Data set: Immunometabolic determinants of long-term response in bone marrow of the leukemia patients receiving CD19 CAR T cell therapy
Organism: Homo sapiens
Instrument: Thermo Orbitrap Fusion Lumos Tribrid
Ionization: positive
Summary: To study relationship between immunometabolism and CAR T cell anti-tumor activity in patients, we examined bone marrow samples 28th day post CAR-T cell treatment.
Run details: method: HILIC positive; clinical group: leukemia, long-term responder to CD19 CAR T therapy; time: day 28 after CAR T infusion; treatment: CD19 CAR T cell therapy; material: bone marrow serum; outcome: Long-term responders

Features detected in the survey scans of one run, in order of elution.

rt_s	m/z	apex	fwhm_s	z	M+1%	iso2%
154	178.2875	6.4e5	4	-	-	-
154	496.3055	2.8e5	15	-	-	-
154	250.1439	2.0e5	14	-	-	-
154	519.3254	1.8e5	18	-	-	-
154	113.0345	1.7e5	16	-	-	-
155	124.0869	1.7e6	59	-	-	-
155	107.0491	1.3e6	5	-	-	-
155	137.0709	1.0e6	12	-	-	-
155	264.1463	3.7e5	19	-	-	-
155	496.2972	3.3e5	54	-	-	-
155	732.5535	3.0e5	10	-	-	-
155	330.2640	2.2e5	10	-	-	-
155	290.2691	2.1e5	13	-	-	-
155	379.1745	2.1e5	33	-	-	-
155	137.0790	1.9e5	9	-	-	-
155	734.5683	1.7e5	12	-	-	-
155	242.0774	1.6e5	12	-	-	-
156	663.4537	4.7e5	30	-	-	-
156	261.1599	3.8e5	53	-	-	-
156	174.0743	2.0e5	50	-	-	-
156	265.1565	2.2e5	6	-	-	-
157	264.1728	2.8e5	17	-	-	-
157	391.1670	1.7e5	21	-	-	-
157	454.2928	1.6e5	25	-	-	-
158	177.0659	5.3e5	30	-	-	-
158	680.4805	1.6e5	30	-	-	-
158	520.2540	1.6e5	16	-	-	-
159	86.0600	8.1e5	21	-	-	-
159	139.1229	7.0e5	23	-	-	-
159	121.0396	2.0e5	11	-	-	-
160	178.2896	6.4e5	4	-	-	-
160	144.0656	1.6e5	22	-	-	-
160	121.1012	1.6e5	24	-	-	-
160	396.2646	5.7e5	8	-	-	-
160	241.0933	4.9e5	13	-	-	-
161	107.0491	1.4e6	3	-	-	-
161	181.0972	1.6e5	12	-	-	-
161	793.5931	4.9e5	18	-	-	-
161	790.5740	4.7e5	12	1	58	-
161	139.0501	1.9e5	13	-	-	-
161	349.1357	1.7e5	11	-	-	-
162	102.1277	1.8e6	15	-	-	-
162	245.0955	2.5e5	14	-	-	-
163	86.0600	9.4e5	4	-	-	-
163	534.2582	1.7e5	5	-	-	-
163	397.2678	1.6e5	9	-	-	-
165	192.1594	3.5e5	9	-	-	-
165	268.9984	3.3e5	7	-	-	-
165	186.9951	2.8e5	6	-	-	-
165	766.5739	1.7e6	16	1	55	-
165	86.0600	8.0e5	5	-	-	-
166	107.0491	1.4e6	9	-	-	-
166	228.2324	3.3e5	24	-	-	-
166	797.6238	1.7e5	20	-	-	-
167	137.0709	7.4e5	42	-	-	-
167	87.0440	2.1e5	27	-	-	-
167	485.2577	1.8e5	6	-	-	-
167	322.9702	1.6e5	6	-	-	-
168	764.5584	4.2e5	13	1	56	-
168	794.6049	1.7e6	16	1	45	24
168	792.5894	9.4e5	19	-	-	-
170	291.1261	1.5e5	15	-	-	-
172	102.1277	1.8e6	10	-	-	-
174	178.2896	1.1e6	4	-	-	-
174	480.3084	1.6e5	20	-	-	-
174	107.0491	1.6e6	9	-	-	-
174	114.0913	8.8e5	8	-	-	-
174	89.6186	3.5e5	13	-	-	-
175	768.5889	1.6e6	18	1	54	20
175	796.5822	2.6e5	12	-	-	-
175	89.7302	1.9e5	14	-	-	-
176	178.0710	3.5e5	26	-	-	-
176	186.9955	3.0e5	4	-	-	-
178	98.9841	3.8e5	35	-	-	-
178	743.5780	3.2e5	18	-	-	-
178	152.0706	2.2e5	61	-	-	-
179	86.9519	4.9e5	14	-	-	-
179	86.9536	2.4e5	14	-	-	-
179	108.0525	2.1e5	8	-	-	-
179	794.5680	1.9e5	8	-	-	-
179	235.1721	1.7e5	4	-	-	-
180	104.9923	5.3e5	7	-	-	-
180	272.1856	2.8e5	7	-	-	-
180	87.0634	2.6e5	17	-	-	-
180	583.2542	1.9e5	4	-	-	-
181	742.5745	6.8e5	15	-	-	-
181	72.0808	1.7e5	15	-	-	-
181	394.3527	2.1e5	39	-	-	-
182	86.7280	2.5e5	12	-	-	-
182	160.0604	1.6e5	14	-	-	-
182	150.0994	1.6e5	5	-	-	-
182	238.1914	1.6e5	8	-	-	-
183	744.5893	3.9e5	23	-	-	-
183	199.1804	1.6e5	7	-	-	-
183	290.2692	1.6e5	5	-	-	-
184	178.2879	1.6e6	8	-	-	-
184	357.0864	7.7e5	11	-	-	-
184	148.0393	7.2e5	24	-	-	-
184	581.2388	2.4e5	7	-	-	-
184	137.0458	2.3e5	9	-	-	-
